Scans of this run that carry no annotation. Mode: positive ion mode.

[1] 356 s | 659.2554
mz <- c(179.1006, 260.1064, 312.1519, 337.1082, 415.7925, 479.1927, 479.6949, 480.1970, 488.8086, 495.5639, 497.2044, 498.1952, 499.1986, 521.8160, 542.7296, 559.1396, 575.0397, 626.7502)
intensity <- c(212, 228, 240, 204, 208, 903, 288, 376, 392, 232, 999, 304, 260, 200, 252, 224, 252, 212)

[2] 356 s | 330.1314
mz <- c(107.0873, 126.9739, 138.9407, 207.1318, 213.0539, 230.9308, 248.9089, 260.0519, 261.9199, 269.0734, 278.0794, 280.9309, 288.0810, 288.9328, 290.8864, 294.9140, 298.9539, 307.8978)
intensity <- c(491, 516, 516, 556, 500, 540, 612, 644, 524, 999, 774, 572, 500, 532, 491, 637, 508, 500)

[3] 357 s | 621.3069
mz <- c(123.0796, 140.1515, 147.1157, 155.0145, 195.0373, 261.0349, 261.0574, 269.2245, 283.0229, 297.1089, 361.2763, 362.2791, 400.6817, 435.9943, 437.1993, 509.7841, 540.0102, 562.7974)
intensity <- c(440, 448, 440, 527, 448, 519, 488, 999, 448, 448, 976, 692, 456, 464, 551, 527, 606, 464)

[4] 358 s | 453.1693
mz <- c(129.0568, 154.0339, 159.0035, 203.0249, 241.9747, 330.4001, 332.8464, 334.8772, 334.9156, 356.3395, 369.1470, 371.3759, 380.9056, 406.9927, 410.2151, 416.8645, 423.8624, 451.2202)
intensity <- c(528, 454, 471, 719, 438, 454, 561, 471, 471, 545, 570, 512, 669, 471, 462, 528, 487, 999)

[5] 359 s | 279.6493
mz <- c(104.1079, 119.0896, 125.0025, 134.9403, 136.9304, 145.9545, 149.0362, 151.0156, 152.0568, 162.9479, 166.0712, 184.0759, 200.9121, 226.0167, 226.1591, 233.0892, 240.0993, 252.9193)
intensity <- c(676, 314, 295, 333, 885, 212, 244, 285, 257, 225, 260, 999, 225, 222, 219, 209, 507, 212)

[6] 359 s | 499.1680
mz <- c(124.9880, 155.0061, 161.1008, 166.9940, 185.0139, 229.0518, 231.0167, 234.0564, 235.0653, 237.0559, 320.0886, 337.2690, 338.1007, 350.9651, 365.0908, 437.2065, 453.1533, 457.2383)
intensity <- c(273, 429, 289, 253, 481, 357, 261, 305, 377, 269, 273, 381, 470, 285, 301, 999, 345, 269)

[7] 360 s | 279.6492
mz <- c(104.1062, 112.9915, 124.9986, 131.0016, 136.9333, 139.0299, 140.0360, 154.9437, 166.0645, 180.9599, 181.0275, 184.0746, 184.9405, 192.9584, 198.9685, 210.0947, 216.9853, 240.1017)
intensity <- c(179, 316, 390, 187, 289, 154, 126, 127, 284, 121, 149, 999, 116, 305, 190, 166, 124, 407)

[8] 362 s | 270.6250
mz <- c(97.9688, 133.0644, 136.9303, 138.9337, 146.1277, 154.9441, 155.0284, 160.9204, 179.0873, 189.1703, 192.9574, 205.0005, 210.9651, 219.8615, 221.9735, 236.0030, 241.1025, 246.9878)
intensity <- c(184, 181, 999, 176, 162, 716, 165, 250, 195, 176, 357, 176, 423, 209, 187, 181, 162, 167)

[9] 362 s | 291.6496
mz <- c(114.9946, 120.0930, 124.9984, 136.9282, 184.0766, 192.9571, 194.9095, 194.9373, 206.9313, 210.9653, 213.1672, 215.8810, 218.8916, 224.8948, 240.8924, 249.1881, 259.1664, 276.9091)
intensity <- c(472, 465, 541, 749, 839, 902, 486, 472, 458, 763, 444, 451, 444, 506, 472, 999, 493, 465)

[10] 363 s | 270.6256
mz <- c(118.9203, 123.0245, 128.9912, 131.0016, 135.0790, 136.9320, 147.0385, 154.9417, 156.0585, 158.0463, 178.0554, 192.9577, 202.0845, 209.9166, 210.9673, 212.9232, 228.9375, 254.9231)
intensity <- c(511, 339, 539, 505, 333, 999, 431, 678, 373, 425, 482, 683, 436, 350, 591, 333, 344, 431)

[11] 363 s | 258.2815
mz <- c(136.9329, 138.0624, 155.0036, 188.9158, 192.9528, 200.9276, 210.9675, 211.9486, 217.0523, 217.0748, 218.9385, 223.9229, 232.9221, 234.9440, 236.9475, 252.9528, 254.9611, 256.2964)
intensity <- c(478, 182, 255, 171, 193, 999, 195, 174, 168, 187, 527, 179, 176, 296, 956, 198, 171, 345)

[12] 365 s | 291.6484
mz <- c(104.1086, 121.0983, 149.0313, 184.0762, 185.0745, 185.9677, 191.0692, 194.9056, 198.9667, 210.9674, 227.9915, 228.9815, 229.9248, 231.9306, 248.9026, 253.1131, 257.9268, 280.0789)
intensity <- c(229, 179, 176, 999, 231, 195, 176, 213, 271, 292, 205, 458, 184, 181, 181, 187, 350, 216)

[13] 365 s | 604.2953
mz <- c(104.1070, 155.0210, 236.9873, 240.0314, 319.1920, 334.8610, 337.2057, 337.6528, 338.2106, 379.1326, 455.6891, 473.2020, 483.2320, 502.2581, 503.2635, 558.2952, 573.0847, 604.2902)
intensity <- c(999, 117, 134, 123, 142, 127, 130, 123, 149, 125, 125, 176, 138, 170, 179, 357, 128, 219)

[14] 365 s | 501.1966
mz <- c(107.0880, 109.1013, 121.0642, 133.0651, 177.0715, 179.0874, 205.0677, 206.0791, 251.1434, 265.1600, 275.1456, 276.1469, 293.1550, 294.1640, 295.1489, 296.1515, 313.1608, 361.1529)
intensity <- c(296, 237, 421, 253, 245, 229, 592, 213, 436, 284, 999, 274, 784, 223, 344, 336, 334, 304)

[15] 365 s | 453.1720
mz <- c(122.0331, 142.0332, 182.9404, 215.0105, 218.9564, 251.9133, 289.1494, 313.2795, 323.2368, 323.8633, 334.8719, 337.2690, 358.8724, 359.2510, 366.8678, 368.8832, 387.1496, 411.8492)
intensity <- c(316, 326, 530, 336, 347, 296, 311, 999, 316, 341, 306, 362, 331, 408, 311, 357, 290, 306)

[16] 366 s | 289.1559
mz <- c(105.1111, 112.9939, 125.0019, 136.9306, 154.9430, 166.0649, 168.0966, 176.9006, 180.9608, 201.9148, 205.9191, 205.9477, 210.9674, 216.9812, 228.9812, 229.9248, 248.9465, 256.0015)
intensity <- c(317, 649, 350, 999, 502, 511, 336, 374, 554, 341, 341, 350, 374, 331, 455, 327, 322, 346)

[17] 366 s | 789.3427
mz <- c(104.1076, 184.0769, 233.0961, 234.0960, 289.1554, 289.2441, 290.1582, 307.1699, 331.1783, 419.6771, 523.1816, 541.1960, 545.2593, 598.7793, 605.5591, 619.3286, 645.0275, 657.7308)
intensity <- c(35, 96, 89, 36, 999, 32, 240, 144, 34, 35, 67, 31, 46, 33, 56, 38, 37, 36)

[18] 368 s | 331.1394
mz <- c(120.9669, 156.9548, 212.9174, 233.0892, 250.9414, 270.9327, 281.8991, 283.9277, 285.0959, 286.8864, 286.9437, 287.0584, 289.1554, 299.9078, 304.8949, 306.2134, 308.9056, 329.1965)
intensity <- c(347, 240, 245, 264, 231, 342, 305, 245, 333, 259, 259, 231, 999, 273, 384, 305, 338, 324)

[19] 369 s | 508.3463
mz <- c(104.1056, 146.9854, 153.0573, 184.0723, 230.7433, 265.0826, 303.3712, 356.9672, 361.1343, 370.8736, 374.1578, 382.8774, 418.6666, 418.7765, 425.3305, 462.8030, 490.3347, 501.2777)
intensity <- c(404, 380, 351, 999, 375, 392, 363, 351, 327, 345, 529, 380, 440, 387, 333, 327, 357, 339)

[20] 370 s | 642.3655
mz <- c(140.0737, 159.1014, 188.0963, 189.0971, 224.1255, 272.8835, 339.2923, 340.2920, 419.3021, 431.1871, 453.1944, 480.3096, 536.2810, 540.3161, 554.8559, 558.3137, 584.2376, 588.3423)
intensity <- c(399, 253, 442, 446, 276, 245, 999, 450, 209, 213, 241, 237, 253, 340, 221, 521, 225, 217)

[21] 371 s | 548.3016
mz <- c(95.0848, 104.1070, 110.0214, 110.0777, 120.9664, 135.1201, 167.9753, 207.9994, 289.2538, 339.2901, 340.2923, 358.0623, 363.2917, 364.2900, 396.8743, 432.2416, 459.2527, 483.0396)
intensity <- c(310, 219, 199, 112, 288, 119, 105, 999, 114, 674, 236, 114, 377, 224, 114, 127, 281, 124)

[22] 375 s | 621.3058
mz <- c(104.1097, 204.0005, 216.9995, 248.0493, 283.0155, 339.2945, 341.3639, 441.2362, 466.2560, 475.2094, 481.2330, 494.8110, 498.9901, 510.2381, 529.7382, 552.9683, 565.1132, 621.2999)
intensity <- c(341, 348, 430, 417, 999, 341, 360, 367, 354, 367, 449, 354, 405, 430, 373, 348, 367, 531)

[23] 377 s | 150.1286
mz <- c(94.0636, 107.0725, 108.0790, 109.0861, 115.0565, 116.9320, 117.0568, 118.0694, 120.0810, 121.0822, 121.9430, 122.0595, 122.0969, 124.0752, 134.0966, 135.1048, 136.1082, 150.1272)
intensity <- c(40, 77, 42, 63, 36, 57, 44, 52, 248, 69, 38, 61, 70, 41, 614, 999, 105, 174)

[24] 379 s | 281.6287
mz <- c(104.1058, 112.9899, 118.9208, 124.9977, 136.9313, 154.9422, 162.9461, 167.0466, 174.9480, 180.9558, 181.0261, 184.0722, 185.0795, 192.9601, 210.9702, 228.9767, 240.0995, 246.9874)
intensity <- c(277, 321, 203, 213, 999, 799, 215, 220, 205, 234, 232, 547, 201, 672, 665, 323, 353, 198)

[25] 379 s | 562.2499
mz <- c(162.9563, 192.9593, 210.9646, 316.0883, 339.2213, 390.8589, 417.3441, 442.8445, 444.8277, 457.2039, 458.2078, 475.2165, 476.2221, 477.2265, 493.2299, 504.3391, 511.2636, 532.2311)
intensity <- c(83, 108, 84, 74, 102, 68, 84, 76, 75, 320, 160, 999, 284, 131, 141, 79, 72, 115)

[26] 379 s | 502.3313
mz <- c(120.9662, 124.9998, 145.9980, 163.0197, 184.0725, 195.0024, 339.2927, 340.2941, 361.2739, 379.2820, 441.2370, 442.2466, 443.2514, 459.2516, 460.2527, 461.2544, 476.2111, 502.3311)
intensity <- c(162, 100, 116, 48, 44, 184, 347, 108, 67, 66, 240, 68, 141, 999, 291, 82, 79, 127)

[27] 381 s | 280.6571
mz <- c(104.1104, 105.1112, 112.9908, 118.9218, 125.0005, 136.9312, 154.9402, 158.0438, 162.9488, 166.0667, 181.0274, 184.0752, 192.9576, 210.9710, 212.9852, 228.9818, 240.0996, 241.0993)
intensity <- c(274, 182, 275, 345, 245, 855, 342, 179, 190, 185, 241, 999, 266, 595, 125, 128, 541, 146)

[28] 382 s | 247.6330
mz <- c(115.0116, 132.9634, 139.0346, 166.0617, 173.9314, 182.9511, 184.9486, 185.9092, 185.9487, 188.9240, 191.9451, 194.1378, 196.9403, 212.9552, 217.1285, 221.1500, 236.2385, 239.9327)
intensity <- c(544, 580, 500, 508, 535, 571, 999, 553, 562, 553, 535, 616, 518, 606, 526, 580, 535, 562)

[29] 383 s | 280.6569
mz <- c(101.9502, 109.1006, 112.9922, 123.1172, 136.9312, 140.9891, 175.9372, 181.0315, 184.0755, 185.0704, 189.9649, 192.9587, 210.9701, 216.9863, 229.9942, 240.1049, 241.9066, 251.9133)
intensity <- c(317, 327, 331, 346, 903, 327, 351, 423, 999, 418, 327, 500, 394, 327, 322, 682, 336, 355)

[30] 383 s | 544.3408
mz <- c(146.9831, 149.1285, 184.0729, 208.0029, 330.9792, 339.2926, 340.2963, 395.4830, 403.8030, 408.8216, 424.4795, 441.4927, 451.5018, 457.2070, 459.2564, 467.2793, 485.2697, 486.2656)
intensity <- c(839, 130, 356, 303, 138, 654, 184, 233, 143, 204, 130, 182, 171, 178, 198, 171, 999, 263)

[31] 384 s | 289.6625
mz <- c(104.1068, 109.1027, 129.0341, 135.1201, 136.9327, 149.0289, 162.9472, 169.0475, 181.0234, 184.0754, 192.9617, 203.9248, 210.9665, 240.1018, 244.1436, 251.1211, 251.2662, 256.0071)
intensity <- c(904, 684, 503, 527, 527, 519, 834, 519, 732, 999, 763, 976, 889, 661, 574, 511, 503, 747)

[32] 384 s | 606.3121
mz <- c(104.1070, 105.1102, 180.9565, 268.0284, 445.2076, 446.2083, 457.2181, 463.2162, 475.2180, 476.2166, 502.2369, 504.2773, 505.2863, 508.7646, 525.2313, 560.3027, 561.3119, 606.3087)
intensity <- c(999, 161, 115, 168, 144, 104, 206, 188, 109, 110, 118, 392, 155, 163, 124, 343, 220, 298)

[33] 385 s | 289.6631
mz <- c(104.1062, 109.1018, 112.9931, 114.9946, 167.0432, 184.0742, 198.9704, 208.0031, 210.9711, 220.9317, 228.9842, 237.9928, 240.0988, 251.1180, 256.0097, 261.1442, 272.9961, 274.0143)
intensity <- c(429, 457, 394, 243, 429, 999, 401, 503, 348, 302, 401, 317, 503, 411, 355, 292, 327, 520)

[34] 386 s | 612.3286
mz <- c(104.1076, 230.9459, 292.0467, 292.8976, 305.6669, 463.2133, 485.2667, 486.2772, 487.2807, 503.1286, 504.3640, 511.7587, 525.2346, 544.3409, 545.3468, 546.3613, 589.7941, 610.3097)
intensity <- c(493, 162, 118, 128, 145, 176, 999, 348, 118, 139, 130, 118, 136, 562, 281, 206, 115, 160)

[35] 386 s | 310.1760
mz <- c(130.0285, 158.0413, 167.0478, 184.0715, 192.9611, 199.0321, 222.9234, 239.0549, 240.0434, 248.9277, 252.9675, 255.1075, 258.0403, 262.0713, 268.8841, 281.1211, 284.1289, 285.0153)
intensity <- c(399, 404, 678, 999, 660, 369, 404, 387, 369, 375, 380, 363, 357, 357, 416, 399, 410, 440)

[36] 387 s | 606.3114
mz <- c(104.1070, 126.0941, 232.9342, 255.0057, 258.0403, 296.0601, 377.1279, 445.2030, 463.2141, 480.7546, 501.2383, 504.2788, 505.2805, 506.2905, 507.7551, 560.3104, 561.3186, 603.4000)
intensity <- c(999, 283, 297, 341, 536, 283, 351, 487, 356, 370, 599, 487, 639, 346, 380, 862, 482, 307)

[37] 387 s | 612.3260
mz <- c(104.1083, 203.0074, 281.1344, 388.9726, 401.8219, 436.2727, 475.2157, 481.3614, 485.2633, 487.2654, 488.4918, 525.2130, 531.2737, 544.3407, 545.3442, 546.3596, 550.7615, 569.1086)
intensity <- c(224, 127, 106, 119, 142, 138, 117, 112, 999, 140, 149, 132, 134, 315, 153, 125, 108, 108)

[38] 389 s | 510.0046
mz <- c(104.1077, 139.1120, 163.1433, 184.0749, 352.8767, 376.6874, 388.9035, 393.0536, 418.3368, 418.8132, 420.3542, 459.2263, 468.9845, 481.8243, 487.1467, 492.3368, 493.3629, 508.2749)
intensity <- c(370, 335, 352, 999, 629, 423, 329, 405, 400, 335, 364, 370, 352, 376, 335, 370, 523, 429)

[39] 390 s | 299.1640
mz <- c(118.9832, 149.0338, 177.0159, 180.9592, 184.0771, 204.9179, 214.9102, 214.9271, 221.0937, 233.9225, 246.9253, 247.8989, 251.9260, 252.9442, 253.1246, 266.9556, 271.9243, 288.8922)
intensity <- c(447, 432, 447, 999, 663, 455, 440, 455, 440, 477, 477, 574, 500, 604, 440, 440, 500, 455)

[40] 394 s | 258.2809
mz <- c(84.9617, 121.0261, 164.9224, 173.9341, 175.1172, 182.9374, 196.9431, 198.9263, 199.9234, 200.9276, 208.9275, 216.9281, 218.9352, 231.9384, 234.9425, 235.9388, 236.9460, 254.9577)
intensity <- c(237, 276, 280, 249, 257, 233, 260, 225, 428, 653, 245, 334, 999, 264, 377, 307, 882, 653)

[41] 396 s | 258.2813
mz <- c(88.9516, 101.9562, 115.0031, 134.9397, 142.9883, 155.9243, 158.9307, 186.9324, 198.9182, 200.9299, 204.9065, 216.9301, 218.9348, 230.9248, 231.9360, 234.9413, 236.9502, 252.9464)
intensity <- c(216, 207, 207, 262, 279, 288, 241, 212, 533, 440, 262, 330, 508, 271, 258, 229, 999, 237)

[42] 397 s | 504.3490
mz <- c(125.0008, 153.1311, 163.0162, 164.0181, 166.0650, 181.0275, 184.0726, 247.2413, 332.8646, 365.1430, 396.8368, 414.8353, 416.8483, 420.3827, 427.0644, 445.2742, 446.2731, 504.3481)
intensity <- c(104, 36, 254, 53, 73, 245, 87, 62, 47, 36, 44, 76, 36, 37, 37, 313, 57, 999)

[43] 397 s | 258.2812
mz <- c(97.1040, 143.0740, 152.9539, 163.9654, 194.9113, 198.9166, 199.9991, 200.9340, 213.9205, 216.9354, 217.9357, 218.9404, 230.9338, 234.9473, 235.9419, 236.9459, 252.9508, 254.9653)
intensity <- c(296, 255, 255, 311, 545, 326, 245, 500, 240, 658, 275, 892, 290, 240, 306, 999, 449, 428)

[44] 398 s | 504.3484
mz <- c(111.1180, 125.0007, 135.1201, 137.1332, 163.0166, 164.0181, 175.1646, 181.0284, 184.0738, 265.2543, 309.2801, 310.2864, 341.3051, 342.3220, 445.2724, 446.2819, 468.3038, 504.3487)
intensity <- c(33, 80, 40, 34, 159, 57, 34, 78, 76, 36, 52, 65, 135, 34, 350, 63, 60, 999)

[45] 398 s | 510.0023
mz <- c(104.1076, 109.1027, 125.0659, 282.9091, 295.9060, 339.2903, 370.8827, 372.1625, 384.8387, 389.9233, 402.8278, 407.0288, 446.3022, 469.2855, 492.0745, 507.3560, 507.8268, 508.3739)
intensity <- c(361, 347, 381, 375, 347, 493, 361, 423, 368, 465, 395, 381, 423, 541, 513, 846, 465, 999)

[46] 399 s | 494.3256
mz <- c(181.1654, 279.2589, 301.0532, 311.8707, 343.1975, 351.9837, 353.3091, 354.3095, 356.8491, 366.2010, 367.8824, 370.9272, 392.8327, 401.1732, 403.1554, 419.1758, 429.2222, 435.2242)
intensity <- c(293, 371, 340, 330, 309, 324, 999, 500, 340, 304, 330, 309, 381, 299, 335, 474, 330, 319)

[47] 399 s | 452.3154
mz <- c(109.1027, 155.0104, 180.9565, 260.9191, 271.9080, 272.8966, 280.3053, 302.8827, 319.9027, 322.9363, 330.8922, 341.2462, 364.8692, 371.1622, 386.8168, 415.0137, 418.8580, 447.8255)
intensity <- c(348, 393, 374, 470, 412, 342, 999, 329, 425, 387, 316, 348, 496, 342, 329, 387, 374, 367)

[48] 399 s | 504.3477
mz <- c(120.9707, 125.0022, 163.0150, 164.0091, 174.1572, 184.0794, 195.0054, 264.2700, 309.2853, 341.3088, 342.3087, 386.1243, 390.3398, 392.8642, 418.3327, 445.2705, 446.2728, 504.3465)
intensity <- c(105, 155, 181, 205, 105, 109, 137, 106, 166, 245, 137, 97, 97, 97, 125, 308, 162, 999)

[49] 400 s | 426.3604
mz <- c(121.1015, 135.1154, 167.1458, 214.8996, 220.9340, 254.9295, 270.1779, 273.8575, 285.6910, 296.8672, 306.8999, 309.2825, 313.8349, 318.8827, 350.8346, 380.8784, 386.8678, 388.8470)
intensity <- c(507, 484, 587, 444, 444, 555, 452, 539, 444, 436, 555, 761, 428, 999, 516, 491, 563, 500)

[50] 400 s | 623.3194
mz <- c(153.1656, 203.9959, 265.0074, 343.2270, 357.0575, 438.4037, 443.2545, 445.2475, 458.8554, 461.2702, 466.7847, 476.0013, 478.0094, 492.8032, 511.3311, 516.7684, 601.4169, 623.3248)
intensity <- c(464, 434, 767, 395, 410, 480, 999, 356, 526, 457, 372, 472, 480, 364, 596, 379, 519, 681)

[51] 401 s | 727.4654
mz <- c(176.9948, 184.0744, 287.2810, 333.0571, 337.2758, 338.2748, 352.3124, 390.8865, 443.2089, 455.8548, 544.6786, 603.1899, 604.7675, 638.7449, 642.8155, 644.7040, 667.4592, 727.4647)
intensity <- c(125, 128, 120, 147, 166, 134, 150, 128, 163, 163, 120, 131, 155, 128, 120, 131, 200, 999)

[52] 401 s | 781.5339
mz <- c(133.0621, 184.0757, 235.0989, 387.2906, 394.3133, 418.3002, 508.7512, 517.7958, 528.8315, 572.7607, 608.7454, 646.2917, 660.7559, 664.6907, 689.7253, 693.2422, 702.0945, 781.5317)
intensity <- c(183, 724, 202, 198, 191, 221, 202, 172, 183, 217, 168, 160, 233, 271, 191, 175, 198, 999)

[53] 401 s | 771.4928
mz <- c(125.0014, 184.0758, 223.0006, 226.9589, 298.9229, 321.8464, 340.2433, 483.2714, 598.8183, 620.2006, 649.2905, 690.7501, 704.9344, 709.5182, 710.5181, 737.1573, 768.5595, 771.4889)
intensity <- c(241, 999, 189, 245, 229, 221, 201, 193, 225, 197, 213, 285, 209, 361, 201, 201, 245, 546)

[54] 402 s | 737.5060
mz <- c(85.0957, 107.9706, 133.0927, 220.9310, 286.1857, 341.2646, 405.1760, 412.3219, 463.1841, 510.7867, 526.2535, 529.2390, 542.8059, 569.7497, 581.2798, 592.5474, 656.7206, 737.5021)
intensity <- c(85, 126, 117, 100, 85, 113, 102, 102, 90, 96, 85, 100, 100, 92, 89, 92, 90, 999)

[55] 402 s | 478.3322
mz <- c(91.0549, 112.1209, 124.9993, 149.1310, 163.0188, 166.0643, 230.9369, 239.2405, 275.1567, 284.2665, 311.0418, 350.8794, 353.8606, 387.1065, 419.2610, 420.2655, 469.1785, 478.3334)
intensity <- c(173, 182, 404, 159, 517, 367, 165, 182, 153, 193, 185, 176, 202, 150, 283, 344, 176, 999)

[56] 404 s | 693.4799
mz <- c(104.1015, 135.0021, 177.1139, 284.0350, 342.0482, 345.1063, 436.0982, 442.8110, 442.8403, 460.9467, 468.7906, 533.2573, 551.8129, 623.0538, 637.8901, 645.3864, 663.0549, 693.4768)
intensity <- c(74, 76, 89, 89, 73, 78, 104, 71, 74, 111, 101, 89, 96, 104, 109, 84, 79, 999)

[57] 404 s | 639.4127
mz <- c(301.1361, 361.2326, 393.8629, 456.8284, 476.9005, 491.2802, 492.4940, 498.7278, 501.7546, 510.9351, 520.2805, 522.7667, 528.8178, 542.2382, 550.1965, 576.8547, 580.7809, 639.4137)
intensity <- c(43, 37, 39, 65, 39, 66, 57, 64, 50, 64, 47, 45, 39, 51, 70, 47, 58, 999)

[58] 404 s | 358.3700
mz <- c(102.0924, 106.0876, 154.9392, 191.9423, 211.0716, 236.8599, 246.9910, 260.9224, 282.8958, 290.9017, 291.9027, 300.9151, 314.3427, 325.3305, 340.0634, 340.3593, 341.3626, 358.3701)
intensity <- c(64, 134, 51, 68, 46, 58, 50, 59, 57, 46, 63, 61, 99, 55, 54, 240, 119, 999)

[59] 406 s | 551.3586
mz <- c(98.9800, 115.9655, 120.9691, 136.9375, 207.9983, 249.1664, 301.0290, 349.3265, 362.0918, 395.4879, 413.8226, 461.2562, 462.2682, 471.2759, 473.9930, 522.3208, 548.7830, 551.3589)
intensity <- c(39, 50, 39, 48, 50, 39, 47, 47, 49, 42, 56, 86, 113, 55, 50, 61, 46, 999)

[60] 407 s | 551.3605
mz <- c(95.0071, 104.1076, 207.9920, 301.1395, 352.8916, 360.8205, 361.1381, 367.3139, 387.4786, 392.8603, 419.7953, 426.8341, 434.8771, 446.8447, 452.0132, 457.8413, 488.8042, 551.3569)
intensity <- c(67, 68, 71, 71, 71, 108, 66, 81, 74, 73, 82, 68, 79, 68, 81, 79, 78, 999)

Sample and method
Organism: Homo sapiens
MS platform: maXis
Method: maXis qTOF, positive mode
Material: sputum
Extract: ethyl acetate then methanol
Clinical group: cystic fibrosis
Study: 4y longitudinal
MassIVE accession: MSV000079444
